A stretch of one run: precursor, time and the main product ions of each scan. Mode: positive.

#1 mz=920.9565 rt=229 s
920.9659 [3989],
909.9742 [10000]

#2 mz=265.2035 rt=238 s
265.2039 [10000],
256.1981 [460],
245.1803 [552],
244.1792 [4543],
235.1742 [1247],
215.1772 [191],
214.1685 [346],
207.1617 [707],
206.1720 [732],
205.1623 [262],
198.1564 [1747],
159.1193 [220],
112.1112 [276]

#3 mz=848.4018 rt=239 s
848.4034 [10000],
838.9045 [607],
779.4360 [436],
775.3458 [678],
725.8627 [560],
717.3348 [531],
666.3433 [678],
585.2747 [625],
470.2284 [448],
409.2083 [1338],
373.1667 [814],
355.1605 [1209],
337.1489 [896],
262.1400 [1792],
244.1301 [1262],
227.1092 [584],
226.1182 [1645],
209.0933 [690],
147.1127 [660],
129.1031 [4799]

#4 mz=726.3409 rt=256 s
726.3395 [10000],
658.3036 [609],
657.2993 [387],
652.7965 [387],
597.3591 [590],
544.2038 [928],
536.3053 [667],
415.1623 [624],
344.1277 [1064],
332.1280 [406],
295.1406 [401],
294.1763 [1194],
277.1489 [769],
258.1452 [846],
245.1310 [484],
244.1307 [1403],
240.1343 [1644],
226.1194 [1775],
213.0861 [440],
147.1177 [537],
130.1064 [624],
129.1027 [4680]

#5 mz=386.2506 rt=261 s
386.2513 [10000],
158.1179 [1343],
127.0754 [551],
116.1070 [629],
116.0699 [778]

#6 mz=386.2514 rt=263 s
386.2518 [10000],
158.1189 [469],
116.1086 [609]

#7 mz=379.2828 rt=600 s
379.2827 [10000],
250.0861 [1039],
232.0773 [513]

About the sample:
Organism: Homo sapiens
Acquired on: maXis
Preparation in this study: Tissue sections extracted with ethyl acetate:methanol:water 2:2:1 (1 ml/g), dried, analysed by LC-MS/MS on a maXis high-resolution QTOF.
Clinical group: cystic fibrosis
Extract: ethyl acetate:methanol:water 2:2:1
Material: lung tissue
Project: Cystic Fibrosis Human lung tissue
Repository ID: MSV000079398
